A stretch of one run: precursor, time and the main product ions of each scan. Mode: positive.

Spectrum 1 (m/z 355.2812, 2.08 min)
106.1322: 8
109.0998: 9
113.0554: 7
135.1167: 9
144.8410: 8
159.1029: 10
164.9992: 7
173.0836: 10
179.0836: 8
180.0919: 14
181.0858: 12
183.0987: 35
184.1040: 15
185.1072: 11
195.0600: 7
195.0989: 12
197.0726: 10
197.1186: 8
198.1217: 7
200.1078: 7
207.1343: 13
213.0521: 8
214.1016: 8
216.0257: 9
222.0779: 8
227.1266: 9
237.1072: 7
239.0611: 9
265.2475: 8
280.1571: 8
303.1335: 7
316.0188: 9
317.1259: 7
335.1869: 8
338.2914: 8
355.2812: 100

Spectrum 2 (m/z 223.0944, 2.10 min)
100.9919: 8
109.0666: 9
117.0923: 8
119.0863: 7
120.0863: 6
121.0402: 8
123.0762: 8
123.1159: 6
131.9740: 6
141.0925: 11
141.9558: 8
153.0850: 9
153.1195: 6
159.9742: 8
165.0273: 8
165.1039: 7
168.9836: 6
175.0507: 6
177.1136: 8
179.1088: 7
181.0563: 7
183.0627: 5
183.1006: 8
187.0761: 6
188.0671: 7
189.1073: 7
189.1267: 6
192.0941: 6
195.0584: 11
204.1154: 8
207.1361: 8
208.0365: 6
210.1004: 8
213.1166: 7
217.0819: 6
223.0959: 100

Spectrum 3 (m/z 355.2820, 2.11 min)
81.0143: 9
101.0958: 8
128.0728: 12
141.1658: 10
143.1045: 8
155.0888: 9
180.0892: 12
181.0840: 15
182.9040: 10
183.0990: 64
184.1011: 13
189.0226: 12
193.0843: 8
195.0649: 14
195.1001: 20
196.0704: 9
197.0758: 11
199.0855: 11
209.1132: 11
211.0033: 11
211.1044: 10
220.0709: 9
221.0068: 8
237.1225: 11
239.0937: 9
247.0603: 10
273.1078: 9
288.0549: 9
299.1318: 9
300.1573: 9
316.0931: 9
318.1996: 9
321.1270: 13
326.0778: 11
337.1078: 9
355.2805: 100

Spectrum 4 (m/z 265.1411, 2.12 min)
81.0698: 18
87.0435: 15
95.0853: 16
97.1043: 17
109.0272: 17
123.0784: 17
134.1065: 16
143.1045: 24
147.0529: 16
148.0648: 16
163.1124: 21
164.0226: 16
169.0069: 17
171.8539: 16
172.9764: 15
180.0972: 20
186.0686: 17
187.0842: 15
187.1087: 15
191.0066: 14
205.0851: 17
207.1343: 15
208.0710: 17
209.1247: 16
211.1362: 15
217.0350: 15
218.0329: 15
223.0508: 14
224.0435: 15
226.0297: 15
226.1612: 20
227.1699: 19
228.1657: 15
231.1362: 14
249.1428: 15
265.1411: 100

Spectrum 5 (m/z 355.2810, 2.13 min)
92.0585: 7
98.0587: 9
114.0893: 8
134.0443: 11
141.0878: 10
156.1428: 10
164.0200: 7
174.0762: 8
181.0885: 9
182.0849: 8
183.0973: 50
184.1064: 8
187.0951: 7
193.0147: 8
193.0865: 14
193.1308: 7
194.0851: 9
195.0598: 12
195.1008: 16
196.0592: 7
197.0774: 13
199.0995: 9
209.0758: 9
226.0416: 8
239.0919: 13
285.1370: 11
293.9829: 9
295.1293: 7
313.0607: 9
321.1176: 8
333.1554: 9
339.1768: 7
353.0902: 8
353.1633: 7
353.2621: 10
355.2833: 100

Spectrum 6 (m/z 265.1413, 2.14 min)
81.0734: 16
99.0079: 11
101.0618: 11
121.0992: 11
124.0441: 13
143.1116: 11
147.0529: 15
149.0631: 15
151.0674: 13
153.0924: 17
167.1383: 12
168.0597: 14
170.0656: 11
178.0541: 17
180.0937: 14
181.0883: 14
183.1030: 13
187.0217: 11
188.0849: 13
190.0790: 14
192.0878: 13
192.9899: 15
193.0230: 11
195.0890: 11
205.1301: 12
207.1343: 13
210.0600: 16
223.0151: 14
223.0529: 23
225.0355: 14
233.0381: 11
238.9966: 12
241.0528: 12
247.1319: 12
259.1155: 14
265.1408: 100

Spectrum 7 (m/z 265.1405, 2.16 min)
95.0853: 15
99.0454: 14
109.0666: 11
113.1358: 12
121.0992: 15
123.1203: 15
125.9756: 12
141.0854: 15
145.1019: 13
149.0679: 11
149.0898: 11
154.9328: 14
155.0417: 12
165.0911: 12
167.0689: 15
171.0833: 13
173.0793: 11
175.0454: 18
181.9964: 13
187.1032: 15
190.0817: 12
196.0815: 16
199.0770: 12
200.0544: 14
205.0349: 15
205.1363: 15
207.2172: 11
208.0136: 11
209.1160: 13
219.0576: 12
221.0289: 12
233.1200: 12
245.0770: 11
247.1165: 14
249.1419: 14
265.1400: 100

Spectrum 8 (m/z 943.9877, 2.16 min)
125.0869: 21
176.1017: 22
267.0280: 14
293.0905: 28
304.0653: 17
366.0005: 17
385.9313: 5
420.4566: 23
428.8836: 14
437.0325: 14
443.0208: 21
518.1135: 5
546.0888: 12
549.5181: 15
553.0187: 13
582.7388: 22
598.6345: 16
603.0104: 7
613.0596: 8
617.2358: 8
630.1440: 18
735.1379: 8
735.1756: 17
742.1401: 20
755.5882: 3
785.1121: 14
828.2919: 12
857.8972: 10
930.7155: 7
943.9926: 100

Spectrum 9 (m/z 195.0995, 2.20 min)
99.0811: 19
107.0846: 15
113.0618: 26
119.0906: 35
122.1099: 23
126.9548: 20
126.9862: 20
131.9740: 23
133.0656: 21
135.0821: 23
135.1157: 15
136.9601: 22
148.9733: 22
151.0991: 22
152.1836: 17
153.0481: 11
159.1204: 18
163.0438: 19
166.9816: 21
169.0198: 24
169.0534: 13
171.0210: 14
172.9607: 30
173.0104: 19
173.0444: 4
173.0757: 23
174.0762: 21
176.0780: 7
179.0689: 12
184.0754: 11
187.0054: 21
187.0598: 19
187.1114: 20
195.1008: 100

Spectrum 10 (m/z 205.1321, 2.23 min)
75.0429: 34
100.9520: 37
121.0621: 39
125.0936: 57
126.0984: 29
133.0542: 52
137.0951: 47
141.0619: 60
141.0902: 82
144.0335: 43
149.0267: 13
150.1915: 33
152.1077: 53
157.0857: 21
158.1540: 35
161.0043: 42
162.9703: 43
163.0439: 59
163.9514: 5
164.9916: 30
165.0477: 53
169.0853: 88
171.1016: 37
173.0836: 66
176.0649: 58
176.0860: 50
178.1152: 44
183.0789: 57
185.0640: 47
186.1148: 51
186.1745: 68
187.0984: 100
188.0672: 61
188.0982: 58
191.0671: 36
194.0699: 62

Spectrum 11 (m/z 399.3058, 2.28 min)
83.0851: 17
183.1157: 14
193.0865: 16
197.0235: 16
197.0807: 19
197.1072: 19
199.0902: 24
201.0758: 20
211.0928: 33
213.1137: 14
220.9831: 18
225.0563: 15
225.1039: 18
226.1118: 24
227.0889: 17
236.9112: 15
239.0888: 58
241.0385: 20
241.1037: 16
241.1404: 33
241.1836: 18
243.0458: 15
257.1192: 19
264.0541: 16
281.1062: 16
299.1611: 18
305.0540: 16
313.1099: 16
353.0080: 16
355.1950: 20
363.1004: 18
363.2179: 15
388.1410: 18
397.1705: 17
397.2490: 16
399.3083: 100

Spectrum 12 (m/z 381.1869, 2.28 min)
85.1032: 10
88.0815: 12
89.0638: 10
121.1058: 12
144.1098: 11
162.0806: 13
171.1067: 15
173.0129: 9
181.0870: 23
182.0876: 12
183.0985: 30
187.0244: 10
199.0630: 11
199.0939: 19
201.0425: 13
205.1306: 10
209.0744: 11
211.0899: 10
212.0846: 10
221.0304: 13
221.0771: 13
223.0936: 100
223.1338: 12
224.1017: 10
225.1122: 34
226.1117: 13
227.1278: 11
239.0865: 10
241.0817: 10
254.1220: 11
261.1001: 10
265.9408: 10
331.2278: 11
342.2849: 12
345.1376: 12
379.1600: 11

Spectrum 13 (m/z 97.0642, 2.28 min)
79.0544: 50
97.0657: 100

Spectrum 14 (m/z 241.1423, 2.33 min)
81.0698: 26
95.0854: 21
101.0578: 21
103.0783: 21
109.0674: 31
109.0998: 25
125.0957: 44
147.0361: 27
149.0534: 21
149.0971: 21
151.0723: 22
159.1104: 25
163.0727: 22
165.0591: 22
167.1384: 21
173.0758: 20
179.0663: 21
179.0902: 25
181.0854: 23
183.0995: 30
183.1327: 22
188.1244: 30
192.0714: 29
193.1225: 25
195.1196: 20
197.1938: 25
205.1933: 21
215.0539: 23
223.0965: 22
223.1253: 58
224.1371: 24
225.0206: 34
225.0743: 28
225.1523: 22
233.1140: 25
241.1407: 100

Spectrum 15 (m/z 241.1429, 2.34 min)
95.0485: 28
99.0451: 33
109.1019: 33
111.0499: 31
115.0788: 33
123.0762: 28
125.1002: 36
126.9571: 40
135.0451: 29
139.0714: 31
140.0436: 27
143.1083: 57
149.0631: 29
155.0757: 33
163.0692: 29
163.1631: 34
165.0553: 34
167.1203: 34
177.0527: 29
179.0662: 28
180.0838: 30
181.0833: 53
181.1525: 28
183.1022: 59
189.0854: 29
189.1310: 31
196.0258: 32
197.0849: 39
205.0907: 30
207.0900: 33
207.1380: 27
219.1252: 40
225.0448: 28
232.0952: 29
234.0680: 27
241.1463: 100

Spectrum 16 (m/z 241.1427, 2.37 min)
97.0323: 30
97.0648: 21
97.1003: 21
99.0454: 28
100.0491: 28
102.0615: 20
113.0934: 22
127.0741: 21
143.1068: 24
149.0922: 28
151.1455: 20
155.0736: 23
155.1061: 20
160.1250: 29
163.1148: 28
171.1353: 22
181.0519: 24
181.0833: 57
195.1004: 28
201.1925: 22
206.0997: 20
207.1038: 33
209.1160: 24
211.0783: 27
213.0266: 21
217.0847: 27
218.0505: 23
219.0340: 23
223.1031: 25
223.1325: 40
223.1724: 20
224.9698: 22
225.1176: 22
225.1564: 22
239.1194: 21
241.1413: 100

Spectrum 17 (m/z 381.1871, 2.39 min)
153.0529: 14
153.0956: 16
156.0259: 14
167.1125: 17
168.1034: 14
177.1161: 15
181.0831: 68
183.0626: 14
183.0982: 30
195.0703: 23
195.1027: 14
197.0748: 26
207.0969: 18
209.0746: 21
210.0557: 13
211.0901: 15
215.0945: 16
217.0759: 21
219.1222: 14
221.0784: 25
221.1105: 13
223.0595: 15
223.0922: 100
223.1441: 13
224.0962: 34
225.1108: 85
227.1247: 13
250.1162: 14
253.0723: 14
260.1688: 15
270.1163: 13
285.1200: 16
321.1174: 17
344.2147: 14
347.2643: 13
363.0638: 14

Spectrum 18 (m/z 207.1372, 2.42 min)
93.0722: 80
99.0454: 41
105.0678: 55
109.0997: 40
110.1029: 56
111.0457: 44
113.0617: 87
115.0681: 41
123.0827: 40
125.0557: 40
125.0957: 84
129.0397: 49
139.0525: 57
147.0842: 52
149.0977: 38
153.0480: 40
153.0923: 45
156.1104: 52
160.0495: 39
163.0996: 60
163.1529: 46
165.0910: 42
168.0802: 48
171.1046: 51
172.0937: 48
175.0690: 55
177.0527: 40
179.0102: 55
181.0829: 44
186.1255: 84
187.0460: 46
189.1290: 50
191.1087: 45
195.0972: 54
204.1352: 41
207.1363: 100

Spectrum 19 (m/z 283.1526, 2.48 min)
98.0626: 8
112.0871: 18
123.0783: 17
124.0418: 8
124.0817: 7
125.0957: 7
127.0399: 7
128.1200: 8
131.0893: 8
133.0854: 12
139.0713: 7
140.0412: 9
141.0972: 10
150.1110: 8
164.0913: 8
189.0887: 7
191.1109: 7
197.1183: 7
201.0058: 7
207.0941: 7
209.1235: 9
213.1310: 7
216.0987: 9
219.1428: 7
225.0414: 12
228.0875: 7
229.1233: 8
239.0580: 7
263.2502: 10
264.0443: 7
265.1042: 10
265.1482: 22
266.1190: 22
267.2001: 7
281.1277: 16
283.1515: 100

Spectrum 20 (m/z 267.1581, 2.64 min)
107.0866: 11
112.0893: 10
124.0750: 8
127.0762: 14
135.0797: 11
135.1236: 11
143.0901: 10
147.0808: 9
153.0944: 8
156.0901: 9
161.1379: 9
167.1083: 15
170.0525: 8
173.0985: 13
183.0976: 8
185.0837: 10
187.0406: 8
187.0678: 10
187.1140: 9
189.1236: 9
191.1083: 19
194.0876: 9
195.1139: 8
198.1580: 10
210.1227: 9
222.1223: 11
231.0575: 13
231.1402: 15
233.1433: 9
248.0925: 9
248.1607: 12
249.1121: 24
251.1210: 12
251.1629: 10
264.0637: 12
267.1562: 100

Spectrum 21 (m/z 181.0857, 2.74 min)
93.0377: 18
95.0471: 25
97.0592: 13
106.0625: 14
107.0496: 15
108.0433: 14
109.0657: 15
111.0792: 12
113.0596: 18
119.0623: 17
121.0631: 15
121.1029: 13
123.0815: 29
124.0485: 15
124.0874: 20
125.0587: 20
131.8894: 18
134.1018: 15
135.0843: 14
135.1167: 15
137.0950: 19
139.0197: 12
139.0784: 15
141.9597: 14
145.0827: 15
145.1234: 12
147.0818: 15
149.0194: 22
152.1149: 15
156.1390: 14
162.0578: 15
163.0743: 30
164.1040: 16
165.0916: 31
166.0631: 15
181.0840: 100

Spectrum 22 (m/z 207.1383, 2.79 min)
85.0274: 31
97.0650: 23
107.0951: 25
111.0436: 23
114.9679: 28
115.0575: 24
117.0707: 23
120.0927: 34
123.0783: 24
125.0446: 28
125.0957: 24
131.0847: 46
135.0827: 24
137.0963: 42
147.1188: 33
148.9902: 28
149.0557: 45
149.0988: 66
151.0722: 26
152.0364: 28
153.0579: 28
157.0183: 31
161.0918: 23
163.0767: 28
165.0859: 24
168.0751: 25
171.0986: 27
184.9665: 28
189.1243: 54
190.1255: 38
191.0779: 26
191.1071: 54
191.1454: 35
192.0905: 25
196.0703: 26
207.1400: 100

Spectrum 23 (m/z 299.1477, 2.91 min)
91.0503: 47
94.0375: 47
95.0506: 45
97.0670: 49
101.0578: 88
113.0681: 49
114.0978: 55
125.0595: 65
127.1079: 48
144.1026: 49
148.1204: 45
154.0507: 54
155.1122: 48
157.0990: 47
161.0723: 46
165.0896: 91
169.0921: 52
177.0931: 45
181.0508: 55
203.0682: 54
208.1282: 51
212.0528: 100
241.1156: 47
245.1134: 86
263.1245: 65
263.1644: 65
265.1410: 62
265.1788: 53
281.1390: 62
281.1743: 64
282.1721: 77
283.1531: 68
297.1316: 98
297.1642: 61
297.1956: 59
299.1463: 98

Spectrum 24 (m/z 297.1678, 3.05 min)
95.0474: 25
112.0866: 24
113.1336: 10
119.0875: 10
125.0637: 19
125.1024: 13
126.0916: 15
131.0509: 11
133.0976: 18
141.0930: 10
149.1334: 12
155.0664: 10
159.0827: 16
180.0976: 16
183.0690: 12
183.1026: 13
199.0966: 24
209.1555: 11
219.1362: 11
223.0984: 17
229.0786: 10
237.1104: 14
237.1530: 13
238.1091: 16
238.1674: 13
241.0817: 12
250.1835: 18
261.1221: 11
261.1463: 17
263.1296: 13
263.1580: 13
278.1753: 16
279.1444: 21
280.1684: 12
295.1579: 25
297.1675: 100

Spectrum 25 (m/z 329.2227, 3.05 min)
99.0440: 11
107.0461: 11
109.0649: 13
109.0982: 12
125.0965: 10
126.1005: 10
135.0843: 11
137.0567: 23
146.1046: 10
149.0953: 11
155.1059: 19
158.0931: 14
163.0754: 20
163.1083: 15
175.1203: 18
176.0410: 10
189.0968: 16
193.1208: 11
205.1203: 10
209.1157: 15
209.1763: 14
224.1350: 11
237.0870: 12
251.1063: 11
269.1380: 10
285.1140: 15
293.2118: 22
295.1856: 10
309.1626: 10
309.2029: 14
313.1640: 10
313.2022: 16
327.0843: 11
327.1838: 12
327.2263: 15
329.2184: 100

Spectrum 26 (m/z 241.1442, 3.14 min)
95.0872: 13
97.0665: 22
99.0432: 43
101.0603: 26
107.0851: 27
109.0625: 14
109.1030: 13
121.1059: 11
123.0812: 26
129.0827: 11
131.0917: 13
137.0920: 17
139.1117: 11
141.0913: 44
143.1069: 24
151.0430: 12
153.0907: 16
165.0919: 22
167.0999: 16
171.0704: 14
177.0975: 13
177.1310: 11
178.1444: 12
179.1060: 12
181.0874: 11
181.1179: 17
183.1043: 23
189.0893: 11
205.1223: 26
207.1023: 17
207.1390: 31
223.1316: 42
224.1357: 19
225.1149: 21
225.1479: 19
241.1409: 100

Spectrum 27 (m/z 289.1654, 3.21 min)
93.0684: 34
97.0670: 41
111.0828: 47
123.0814: 40
125.0624: 34
127.0746: 34
139.0767: 58
142.1239: 46
149.0218: 31
151.0991: 30
152.1076: 31
157.0682: 45
157.1269: 39
158.1139: 37
170.1165: 92
171.0703: 34
175.1095: 30
178.0850: 31
181.0509: 31
193.1215: 45
194.0934: 39
203.0488: 30
205.1619: 32
211.1337: 100
217.1223: 64
229.1065: 36
229.1457: 33
233.1291: 30
235.1330: 92
236.1469: 32
253.1453: 78
253.1741: 41
269.0426: 58
271.1524: 51
281.1595: 32
289.1615: 68

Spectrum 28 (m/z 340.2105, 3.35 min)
89.0590: 36
97.0630: 21
109.0649: 20
111.0444: 18
111.0806: 18
123.0811: 27
133.0839: 36
137.0600: 26
151.1088: 17
153.0889: 17
164.1054: 20
165.0909: 18
165.1320: 14
168.1079: 22
179.1113: 13
181.0515: 32
184.0348: 14
191.0337: 18
201.1199: 18
202.0726: 14
205.1234: 15
249.1205: 14
261.2156: 14
281.1360: 14
303.1602: 26
303.1986: 17
305.1754: 30
321.1629: 14
322.2060: 15
322.2334: 13
323.1861: 23
324.1480: 15
324.1828: 14
338.1618: 14
338.1917: 20
340.2115: 100

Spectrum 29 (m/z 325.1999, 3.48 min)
85.0642: 7
93.0705: 10
99.0810: 9
101.0577: 8
107.0492: 12
109.0648: 14
121.1035: 8
123.0813: 17
127.0777: 15
135.0786: 12
151.0761: 9
153.0905: 8
155.1074: 9
157.1004: 8
163.1115: 8
165.0904: 9
166.0502: 8
167.1097: 7
179.1060: 13
183.1048: 13
205.1188: 10
209.1140: 7
223.1329: 13
251.1725: 9
264.1938: 8
279.1529: 8
289.1814: 13
291.1944: 18
305.1858: 9
307.1608: 14
307.1898: 12
309.1764: 15
309.2031: 14
323.1456: 21
323.1817: 12
325.1984: 100

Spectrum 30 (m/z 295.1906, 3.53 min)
99.0464: 39
99.0801: 43
107.0847: 50
109.0670: 36
109.1018: 28
114.0892: 34
119.0852: 29
121.1010: 43
123.0804: 37
125.0955: 29
127.0753: 49
133.0658: 94
135.0801: 69
136.0875: 30
151.1122: 31
153.0907: 46
155.1085: 46
159.1170: 57
165.0878: 31
173.1332: 31
183.1034: 31
188.1064: 32
189.1659: 31
191.1044: 28
193.1214: 41
195.1417: 31
201.1602: 36
207.1393: 31
211.1348: 31
219.1386: 41
237.0920: 30
259.1736: 40
261.1806: 31
277.1769: 64
277.2213: 39
295.1873: 100

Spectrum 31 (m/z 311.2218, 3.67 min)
95.0837: 44
99.0451: 45
99.0799: 36
107.0848: 60
109.0649: 32
119.0878: 35
123.0803: 33
125.0959: 30
127.0769: 53
133.1005: 37
135.1156: 34
139.0753: 31
143.1080: 62
147.1157: 38
151.0408: 59
155.0730: 48
155.1075: 69
161.1382: 32
163.1090: 33
175.1506: 41
183.0992: 37
189.1281: 49
193.1599: 36
209.1536: 35
211.1678: 35
217.1600: 31
250.1508: 39
251.1381: 35
257.1900: 76
275.1978: 37
277.1875: 33
292.1978: 36
293.1422: 31
293.1765: 58
293.2134: 100
295.1886: 69

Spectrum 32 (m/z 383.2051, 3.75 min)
99.0448: 26
104.1082: 29
123.0457: 22
127.0755: 36
127.1138: 26
133.1010: 23
135.0806: 19
163.1250: 19
165.0542: 21
165.0917: 26
183.1001: 22
183.1425: 23
184.0720: 35
213.1263: 22
223.1292: 21
223.1667: 25
225.1171: 19
239.0942: 22
243.1294: 24
269.1460: 19
282.1102: 19
290.2121: 37
303.1700: 20
329.1722: 21
345.2087: 26
347.1892: 34
363.1851: 19
363.2178: 22
365.1903: 23
365.2409: 24
366.2059: 22
367.2089: 32
367.2374: 30
381.1897: 62
381.2223: 49
383.2038: 100

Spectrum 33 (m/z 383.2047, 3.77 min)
95.0471: 11
99.0450: 13
101.0658: 12
104.1075: 20
111.0798: 18
123.0440: 13
139.0713: 16
147.0818: 12
148.0752: 13
155.1036: 13
161.0931: 23
163.1136: 11
167.1064: 13
184.0738: 33
184.1482: 12
193.0837: 13
199.0929: 13
207.1342: 15
223.1296: 11
225.1082: 18
235.1303: 11
267.1208: 12
290.2120: 31
298.1662: 11
301.1395: 12
317.1789: 11
324.1886: 14
327.1842: 12
347.1832: 17
349.2050: 11
363.1785: 23
365.1947: 12
366.1877: 15
381.1893: 33
381.2249: 27
383.2045: 100

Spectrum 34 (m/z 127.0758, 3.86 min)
83.0477: 40
84.0537: 23
85.0390: 12
99.0810: 15
100.0808: 11
109.0644: 11
127.0773: 100

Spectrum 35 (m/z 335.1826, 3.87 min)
95.0891: 11
99.0810: 10
111.0834: 10
113.0574: 15
119.0873: 9
123.0783: 13
124.1126: 10
139.0806: 14
140.0835: 9
151.0953: 16
162.1198: 9
169.0532: 11
173.1331: 9
183.0625: 11
185.1205: 10
189.0974: 11
189.1355: 10
195.0999: 18
202.0810: 11
203.1591: 11
211.0600: 10
213.1065: 14
234.1165: 10
236.1040: 16
245.0861: 10
257.1382: 10
261.1737: 10
278.1738: 10
299.1711: 11
299.1833: 11
299.2090: 11
316.2589: 11
317.0958: 10
333.1624: 12
333.2187: 10
335.1826: 100

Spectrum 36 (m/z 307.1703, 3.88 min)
95.0485: 16
107.0479: 100
113.0997: 17
114.1040: 20
119.0870: 18
127.0838: 17
131.0498: 53
133.0629: 22
141.0593: 17
141.0908: 19
147.0798: 41
151.0708: 22
159.1177: 17
163.1145: 24
165.0893: 23
171.0794: 21
173.0959: 30
183.0847: 17
183.1052: 16
185.0880: 17
187.1161: 15
188.1184: 22
205.0990: 16
209.1590: 17
212.0964: 16
215.1472: 26
222.1191: 26
227.1732: 22
234.1103: 19
238.0782: 33
252.1701: 17
271.1589: 19
273.1864: 43
290.1475: 21
291.1989: 46
305.1354: 24

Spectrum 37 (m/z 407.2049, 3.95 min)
100.0749: 7
125.0974: 11
127.1126: 10
133.0679: 10
149.0983: 13
165.0897: 10
169.0999: 8
175.1691: 8
183.1002: 11
189.1267: 12
207.1028: 9
209.1562: 8
215.1296: 10
223.0926: 9
223.1338: 11
225.0861: 8
232.1709: 11
235.1301: 10
249.1514: 10
251.1247: 26
261.1694: 8
277.1482: 10
307.1479: 9
328.2171: 7
343.8314: 9
355.2204: 9
371.2152: 12
373.1940: 16
373.2371: 12
389.1976: 9
389.2511: 8
390.2614: 9
391.2102: 8
391.2426: 13
405.1852: 28
407.2044: 100

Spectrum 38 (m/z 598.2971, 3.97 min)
82.0752: 4
121.0641: 4
133.0494: 6
135.0820: 5
143.1044: 8
167.0693: 13
181.0482: 4
184.0736: 100
185.0799: 13
189.1306: 5
193.0909: 4
195.1221: 5
209.0764: 8
219.1420: 4
237.1566: 4
239.1246: 4
283.1620: 5
299.1281: 4
307.1646: 6
309.1678: 5
322.1870: 4
350.1264: 4
353.1526: 5
362.7480: 4
386.2591: 4
387.1387: 4
427.2175: 4
428.1978: 6
431.7783: 4
448.1990: 4
520.3036: 4
543.2861: 4
595.3450: 14
596.2706: 5
596.3557: 6
598.2986: 32

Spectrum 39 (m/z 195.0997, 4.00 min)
80.0473: 22
81.0697: 18
82.0626: 25
89.0600: 25
93.0664: 21
95.0872: 22
96.0882: 18
97.0650: 20
107.0331: 20
110.9598: 23
111.0448: 21
119.0862: 25
120.0927: 21
123.1180: 25
124.9890: 19
133.0838: 19
135.0404: 20
135.0763: 43
136.1178: 26
137.1132: 19
138.1000: 21
151.1096: 56
153.0972: 22
163.0393: 32
164.0428: 21
164.1294: 18
164.9710: 23
169.1179: 18
171.0338: 27
175.0874: 19
176.0726: 23
177.0976: 24
177.1241: 46
184.0753: 21
189.0853: 23
195.1009: 100

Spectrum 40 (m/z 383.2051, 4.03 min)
97.0611: 28
99.0426: 16
101.0598: 17
105.0714: 23
123.0430: 16
127.1128: 17
153.0938: 20
155.0666: 19
155.1110: 21
183.1013: 16
195.0999: 19
209.1237: 16
211.0696: 18
211.1287: 15
217.1286: 13
219.1353: 13
256.1924: 14
265.1393: 30
267.1753: 15
277.1768: 13
283.1530: 14
293.1652: 13
295.1633: 13
301.1554: 13
322.1871: 13
329.1721: 19
347.1918: 17
349.2036: 23
364.1732: 15
365.1885: 38
365.2370: 36
367.2152: 15
367.2685: 13
381.1880: 51
381.2263: 30
383.2042: 100

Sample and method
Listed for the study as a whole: Homo sapiens, environmental samples
MS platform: maXis
Preparation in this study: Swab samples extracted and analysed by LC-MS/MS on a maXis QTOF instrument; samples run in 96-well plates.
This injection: material: house wall surface
Data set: Amazon skin and environmental samples
Repository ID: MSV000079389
